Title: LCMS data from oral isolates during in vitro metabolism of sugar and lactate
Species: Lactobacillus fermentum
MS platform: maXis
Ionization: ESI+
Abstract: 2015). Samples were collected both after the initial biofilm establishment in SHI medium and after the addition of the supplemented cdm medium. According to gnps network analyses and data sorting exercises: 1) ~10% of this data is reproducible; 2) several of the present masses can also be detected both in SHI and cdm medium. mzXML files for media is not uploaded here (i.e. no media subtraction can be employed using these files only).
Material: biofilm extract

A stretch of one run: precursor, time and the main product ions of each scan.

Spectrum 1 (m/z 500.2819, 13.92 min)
500.279 100
461.341 34
310.311 34
498.409 23
226.951 18
158.963 15
498.513 15
459.324 14
497.490 14
463.358 14
497.330 11
211.152 10
497.581 10
452.490 9
306.280 9
219.176 8
456.329 8
462.339 8

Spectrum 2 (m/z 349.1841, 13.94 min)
349.183 100
305.156 11
175.030 8
256.264 7
150.129 7
347.325 7
300.150 7
263.945 6
347.210 6
291.154 6
226.080 5
237.140 5
340.703 5
341.052 5
306.970 5
306.245 4
347.165 4

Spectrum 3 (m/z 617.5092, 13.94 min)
617.501 100
615.471 98
150.130 96
614.556 90
136.112 65
615.568 57
151.132 45
371.974 43
217.107 39
544.179 38
614.459 38
391.969 34
204.974 33
247.935 33
223.148 32
397.298 32
539.993 32
614.317 32

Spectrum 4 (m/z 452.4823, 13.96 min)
452.483 100
450.406 30
228.236 22
93.072 14
150.129 11
123.120 11
266.970 10
410.355 10
256.270 10
253.123 10
135.005 9
229.236 9
298.315 9
312.325 9
325.183 9
449.336 9
315.007 8
443.426 8

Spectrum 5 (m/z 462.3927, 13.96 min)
462.395 100
195.059 25
177.046 23
135.002 19
260.953 17
460.307 17
217.086 17
460.384 17
260.040 15
226.020 15
460.223 14
420.330 14
180.141 14
200.957 13
417.335 13
421.336 13
422.191 13
191.074 13

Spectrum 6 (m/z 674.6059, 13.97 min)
150.128 100
674.600 63
672.637 28
672.555 22
671.604 19
660.659 19
265.963 17
287.275 16
471.101 16
108.087 16
605.573 16
461.390 15
631.463 15
605.464 14
136.108 13
122.096 13
589.525 13
160.954 13

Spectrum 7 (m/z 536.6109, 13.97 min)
536.613 100
534.481 34
534.441 32
533.482 30
265.966 21
496.227 20
150.126 17
264.266 16
534.408 15
284.299 14
201.081 13
521.516 13
234.040 13
282.283 12
401.937 12
491.424 11
285.305 11
108.087 11

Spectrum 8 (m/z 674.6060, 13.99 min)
674.599 100
150.127 52
588.528 23
151.130 23
672.633 18
671.648 17
172.117 16
260.147 14
672.529 14
670.753 13
606.489 13
401.933 12
283.266 12
388.203 12
366.262 12
145.100 12
217.095 11
537.518 11

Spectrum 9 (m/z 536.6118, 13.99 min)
536.613 100
534.495 30
150.128 29
264.269 20
534.454 18
533.482 16
534.380 15
515.368 12
499.414 11
119.086 11
341.217 11
452.413 11
93.068 11
123.113 11
265.969 11
496.971 11
332.143 10
161.126 10

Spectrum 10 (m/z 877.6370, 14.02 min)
877.631 100
150.129 34
158.964 18
217.108 18
873.730 17
226.954 16
298.236 14
417.994 13
831.990 13
841.454 13
151.125 12
237.113 12
362.930 12
874.735 12
294.942 12
406.951 12
283.272 11
875.621 11

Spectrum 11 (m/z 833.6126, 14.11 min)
833.606 100
830.686 26
831.677 20
829.694 19
831.635 17
700.620 16
151.134 16
703.471 15
216.088 15
702.864 15
769.635 14
172.115 14
244.158 14
282.275 14
648.571 14
612.528 14
265.963 14
491.304 14

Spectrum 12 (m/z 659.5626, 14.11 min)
588.531 100
150.127 86
589.536 53
657.479 29
151.132 23
656.481 23
656.539 22
657.600 21
136.111 19
656.442 19
281.172 19
617.501 18
656.611 18
570.521 16
175.154 15
115.083 15
379.167 15
354.081 14
